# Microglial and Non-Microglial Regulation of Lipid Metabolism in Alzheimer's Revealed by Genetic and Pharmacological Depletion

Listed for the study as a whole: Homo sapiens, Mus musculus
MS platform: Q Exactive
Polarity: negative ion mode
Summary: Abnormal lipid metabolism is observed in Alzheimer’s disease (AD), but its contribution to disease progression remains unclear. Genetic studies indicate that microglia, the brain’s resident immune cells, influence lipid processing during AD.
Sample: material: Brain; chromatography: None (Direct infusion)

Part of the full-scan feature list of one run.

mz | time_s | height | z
655.504 | 96 | 4.7e4 | -
844.483 | 96 | 4.3e4 | -
870.925 | 97 | 4.5e4 | -
910.934 | 97 | 4.0e4 | -
681.500 | 98 | 4.4e4 | -
886.441 | 98 | 4.7e4 | -
823.540 | 98 | 4.1e4 | -
900.483 | 98 | 3.7e4 | -
879.497 | 99 | 4.6e4 | -
819.571 | 99 | 4.7e4 | -
814.513 | 99 | 3.9e4 | -
865.568 | 99 | 3.2e4 | -
591.400 | 100 | 4.6e4 | -
893.617 | 100 | 4.5e4 | -
527.444 | 100 | 4.3e4 | -
791.596 | 100 | 4.3e4 | -
886.920 | 100 | 3.8e4 | -
783.568 | 100 | 3.4e4 | -
856.533 | 100 | 4.1e4 | -
747.432 | 102 | 4.6e4 | -
760.483 | 104 | 4.7e4 | -
542.372 | 104 | 4.0e4 | -
858.549 | 104 | 4.1e4 | -
783.568 | 105 | 3.9e4 | -
776.495 | 105 | 3.8e4 | -
821.465 | 106 | 4.4e4 | -
738.537 | 106 | 4.3e4 | -
875.489 | 106 | 3.8e4 | -
760.944 | 106 | 3.2e4 | -
856.496 | 107 | 4.6e4 | -
873.520 | 107 | 4.6e4 | -
851.516 | 107 | 3.6e4 | -
807.608 | 107 | 3.2e4 | -
846.478 | 107 | 3.1e4 | -
554.950 | 107 | 4.6e4 | -
760.582 | 108 | 4.7e4 | -
947.580 | 108 | 3.4e4 | -
501.279 | 108 | 3.2e4 | -
816.545 | 108 | 3.2e4 | -
941.801 | 108 | 3.4e4 | -
824.471 | 108 | 3.0e4 | -
795.593 | 109 | 4.2e4 | -
718.525 | 109 | 4.6e4 | -
567.443 | 109 | 4.3e4 | -
791.596 | 109 | 4.2e4 | -
810.539 | 109 | 3.8e4 | -
861.545 | 109 | 3.3e4 | -
818.606 | 109 | 3.2e4 | -
844.484 | 111 | 3.7e4 | -
544.368 | 112 | 3.8e4 | -
773.585 | 113 | 2.5e4 | -
920.589 | 113 | 2.8e4 | -
746.408 | 114 | 4.5e4 | -
848.562 | 114 | 3.5e4 | -
858.550 | 114 | 3.0e4 | -
714.504 | 114 | 3.6e4 | -
655.504 | 115 | 4.6e4 | -
776.495 | 115 | 4.2e4 | -
685.587 | 115 | 4.1e4 | -
831.486 | 115 | 3.6e4 | -
758.566 | 115 | 4.0e4 | -
783.569 | 115 | 3.4e4 | -
628.380 | 116 | 4.4e4 | -
814.718 | 116 | 3.5e4 | -
673.477 | 116 | 3.5e4 | -
760.945 | 117 | 3.7e4 | -
847.502 | 118 | 3.4e4 | -
732.551 | 118 | 4.6e4 | -
848.562 | 118 | 4.3e4 | -
824.528 | 118 | 4.1e4 | -
820.539 | 118 | 4.0e4 | -
868.539 | 119 | 4.4e4 | -
742.494 | 119 | 3.9e4 | -
819.609 | 119 | 3.4e4 | -
776.939 | 119 | 3.7e4 | -
795.593 | 120 | 3.8e4 | -
558.403 | 120 | 3.8e4 | -
552.270 | 121 | 4.4e4 | -
844.484 | 121 | 3.3e4 | -
874.648 | 121 | 3.2e4 | -
838.536 | 122 | 4.7e4 | -
887.844 | 122 | 4.1e4 | -
581.431 | 122 | 3.6e4 | -
500.252 | 122 | 3.6e4 | -
655.504 | 123 | 4.6e4 | -
732.551 | 123 | 4.2e4 | -
849.572 | 123 | 3.5e4 | -
783.567 | 123 | 4.3e4 | -
849.593 | 124 | 4.7e4 | -
820.539 | 124 | 4.2e4 | -
822.630 | 124 | 3.7e4 | -
838.519 | 125 | 4.4e4 | -
629.373 | 125 | 4.6e4 | -
903.520 | 125 | 4.4e4 | -
821.606 | 125 | 3.8e4 | -
879.522 | 126 | 3.8e4 | -
776.939 | 127 | 4.6e4 | -
851.588 | 127 | 4.1e4 | -
806.498 | 127 | 4.0e4 | -
818.606 | 127 | 3.7e4 | -
851.520 | 127 | 4.5e4 | -
802.493 | 127 | 4.3e4 | -
860.552 | 127 | 3.9e4 | -
628.379 | 127 | 3.7e4 | -
746.408 | 127 | 3.6e4 | -
823.540 | 127 | 3.3e4 | -
856.516 | 128 | 4.0e4 | -
725.935 | 128 | 3.9e4 | -
825.928 | 128 | 3.7e4 | -
794.494 | 128 | 3.4e4 | -
861.546 | 128 | 4.4e4 | -
864.612 | 128 | 3.8e4 | -
626.525 | 129 | 4.3e4 | -
759.469 | 129 | 3.4e4 | -
581.431 | 130 | 3.5e4 | -
568.264 | 130 | 4.6e4 | -
814.512 | 130 | 4.3e4 | -
819.610 | 130 | 3.6e4 | -
715.564 | 132 | 4.0e4 | -
835.574 | 132 | 3.5e4 | -
970.935 | 132 | 3.1e4 | -
626.948 | 133 | 4.6e4 | -
866.500 | 133 | 3.8e4 | -
806.499 | 133 | 4.1e4 | -
726.942 | 133 | 4.1e4 | -
848.562 | 134 | 3.1e4 | -
822.478 | 135 | 4.3e4 | -
852.524 | 136 | 4.2e4 | -
818.605 | 136 | 4.0e4 | -
740.424 | 136 | 3.7e4 | -
533.233 | 136 | 3.5e4 | -
581.431 | 137 | 4.5e4 | -
821.606 | 137 | 4.4e4 | -
850.567 | 137 | 4.3e4 | -
850.507 | 137 | 4.1e4 | -
861.545 | 138 | 3.4e4 | -
868.539 | 138 | 4.2e4 | -
769.458 | 138 | 3.2e4 | -
856.496 | 139 | 4.3e4 | -
824.528 | 139 | 4.0e4 | -
791.596 | 139 | 3.9e4 | -
760.945 | 140 | 3.5e4 | -
823.540 | 140 | 4.5e4 | -
786.497 | 140 | 3.7e4 | -
838.519 | 140 | 3.5e4 | -
581.431 | 141 | 3.5e4 | -
596.353 | 141 | 3.1e4 | -
850.508 | 142 | 3.8e4 | 1
814.512 | 142 | 4.7e4 | -
576.951 | 143 | 4.6e4 | -
818.484 | 143 | 4.3e4 | -
852.638 | 143 | 4.2e4 | -
542.372 | 143 | 4.1e4 | -
500.252 | 143 | 3.9e4 | -
887.844 | 144 | 4.5e4 | -
844.484 | 144 | 4.4e4 | -
791.596 | 144 | 4.2e4 | -
911.463 | 144 | 3.0e4 | -
870.618 | 144 | 4.7e4 | -
629.373 | 144 | 4.3e4 | -
759.470 | 144 | 4.2e4 | -
783.567 | 144 | 4.2e4 | -
822.631 | 144 | 3.7e4 | -
921.925 | 144 | 3.3e4 | -
873.519 | 145 | 4.3e4 | -
641.524 | 145 | 4.1e4 | -
802.493 | 145 | 3.9e4 | -
904.594 | 145 | 3.6e4 | -
590.497 | 145 | 4.3e4 | -
886.504 | 145 | 3.9e4 | -
742.494 | 147 | 4.4e4 | -
886.441 | 147 | 4.3e4 | -
820.539 | 147 | 3.6e4 | -
709.940 | 148 | 4.4e4 | -
875.489 | 148 | 3.9e4 | -
858.549 | 148 | 3.6e4 | -
825.928 | 148 | 4.5e4 | -
725.935 | 148 | 4.2e4 | -
889.668 | 148 | 3.7e4 | -
628.380 | 149 | 4.7e4 | -
831.485 | 149 | 4.5e4 | -
845.542 | 149 | 4.4e4 | -
851.516 | 149 | 4.3e4 | -
577.260 | 149 | 3.6e4 | -
780.581 | 149 | 3.5e4 | -
887.843 | 149 | 4.6e4 | -
795.593 | 149 | 4.0e4 | -
740.424 | 150 | 3.4e4 | -
542.371 | 150 | 3.7e4 | -
753.559 | 151 | 4.4e4 | -
904.513 | 151 | 4.3e4 | -
904.594 | 151 | 4.2e4 | -
726.942 | 151 | 4.7e4 | -
725.527 | 151 | 4.6e4 | -
581.431 | 151 | 4.5e4 | -
919.596 | 151 | 3.9e4 | -
558.403 | 151 | 3.6e4 | -
923.608 | 152 | 4.2e4 | -
662.535 | 152 | 3.7e4 | -
921.845 | 152 | 4.5e4 | -
